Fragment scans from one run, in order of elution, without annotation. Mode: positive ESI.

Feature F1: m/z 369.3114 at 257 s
[295.187,100.00]|[351.251,75.38]|[334.094,64.20]
[254.183,56.13]|[169.082,42.29]|[296.191,33.08]
[283.187,31.53]|[219.139,28.84]|[267.157,24.22]
[132.096,23.46]|[293.108,21.15]|[320.137,19.99]
[286.173,19.61]|[340.234,19.61]

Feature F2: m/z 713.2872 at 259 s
[399.073,100.00]|[337.103,72.12]|[400.078,40.70]
[417.079,25.27]|[399.214,23.33]|[369.252,21.92]
[149.061,19.65]|[372.089,15.26]|[402.225,11.93]
[398.728,10.88]|[269.041,10.35]|[556.705,10.17]
[401.234,10.00]|[510.222,10.00]

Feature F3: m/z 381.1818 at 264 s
[301.212,100.00]|[378.229,70.21]|[179.004,63.83]
[236.114,60.65]|[371.085,60.65]|[346.033,59.59]
[312.116,58.52]|[133.063,57.46]|[129.058,55.34]
[165.137,55.34]|[233.072,55.34]|[126.109,54.25]
[251.059,54.25]|[334.099,54.25]

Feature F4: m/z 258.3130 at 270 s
[134.954,100.00]|[111.120,84.74]|[147.010,80.57]
[217.089,79.18]|[218.093,77.80]|[143.044,76.41]
[191.099,73.63]|[203.075,73.63]|[230.071,72.25]
[201.173,68.08]|[207.179,68.08]|[135.126,66.69]
[95.093,65.31]|[219.942,65.31]

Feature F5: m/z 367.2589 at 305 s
[365.138,100.00]|[255.084,73.33]|[157.087,71.90]
[365.218,51.40]|[365.266,50.00]|[139.003,42.47]
[256.110,39.75]|[97.061,38.35]|[291.194,36.99]
[159.074,36.31]|[234.033,35.63]|[348.102,35.63]
[323.228,34.94]|[273.960,34.26]

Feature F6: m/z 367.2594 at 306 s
[255.085,100.00]|[365.266,83.45]|[244.098,60.42]
[365.091,51.80]|[205.165,48.20]|[313.207,44.61]
[157.095,43.17]|[365.131,40.28]|[277.081,39.58]
[275.074,38.84]|[131.080,38.13]|[325.181,37.39]
[290.833,36.69]|[320.294,35.97]

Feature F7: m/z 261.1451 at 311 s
[259.281,100.00]|[117.069,81.52]|[163.093,43.84]
[213.117,43.05]|[135.075,41.53]|[259.164,40.76]
[258.282,39.99]|[143.075,39.22]|[204.072,39.22]
[241.258,39.22]|[157.100,38.45]|[248.772,37.68]
[204.135,36.91]|[232.143,36.91]

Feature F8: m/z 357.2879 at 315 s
[311.160,100.00]|[339.189,86.00]|[230.124,54.19]
[281.237,46.90]|[176.084,45.31]|[340.202,43.25]
[161.131,40.11]|[193.076,38.03]|[219.096,37.51]
[270.158,34.39]|[312.161,29.69]|[281.134,28.14]
[144.100,27.62]|[215.105,27.62]

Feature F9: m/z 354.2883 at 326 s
[279.190,100.00]|[231.098,47.55]|[271.134,19.82]
[190.099,12.64]|[232.103,12.50]|[329.145,11.93]
[280.196,11.78]|[295.150,10.77]|[293.206,10.34]
[129.074,9.62]|[285.160,9.05]|[249.824,8.34]
[247.058,8.19]|[169.098,8.05]

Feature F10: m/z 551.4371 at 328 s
[279.191,100.00]|[295.156,56.88]|[293.207,56.74]
[263.130,35.38]|[280.196,32.10]|[313.169,21.77]
[294.211,16.87]|[281.146,12.51]|[251.138,11.02]
[264.140,10.34]|[282.140,9.12]|[284.216,8.84]
[289.186,8.16]|[314.168,7.89]

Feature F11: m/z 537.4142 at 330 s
[279.190,100.00]|[280.195,23.95]|[281.210,5.25]
[249.148,3.81]|[301.184,3.27]|[402.707,3.22]
[292.117,3.11]|[383.181,2.95]|[397.326,2.95]
[408.185,2.95]|[248.149,2.89]|[294.124,2.89]
[505.352,2.89]|[409.722,2.84]

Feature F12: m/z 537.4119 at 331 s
[279.190,100.00]|[280.194,27.61]|[281.195,6.92]
[479.265,6.40]|[247.159,5.43]|[535.402,5.43]
[284.145,4.84]|[189.068,4.02]|[109.094,3.94]
[535.311,3.94]|[372.662,3.87]|[263.310,3.79]
[497.730,3.79]|[134.989,3.65]

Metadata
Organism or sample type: Cyanobacteria
MS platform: maXis
Preparation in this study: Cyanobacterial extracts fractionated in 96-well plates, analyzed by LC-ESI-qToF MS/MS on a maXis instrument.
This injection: method: LC-ESI-qToF MS/MS, maXis
Project: Cyanobacteria
Accession: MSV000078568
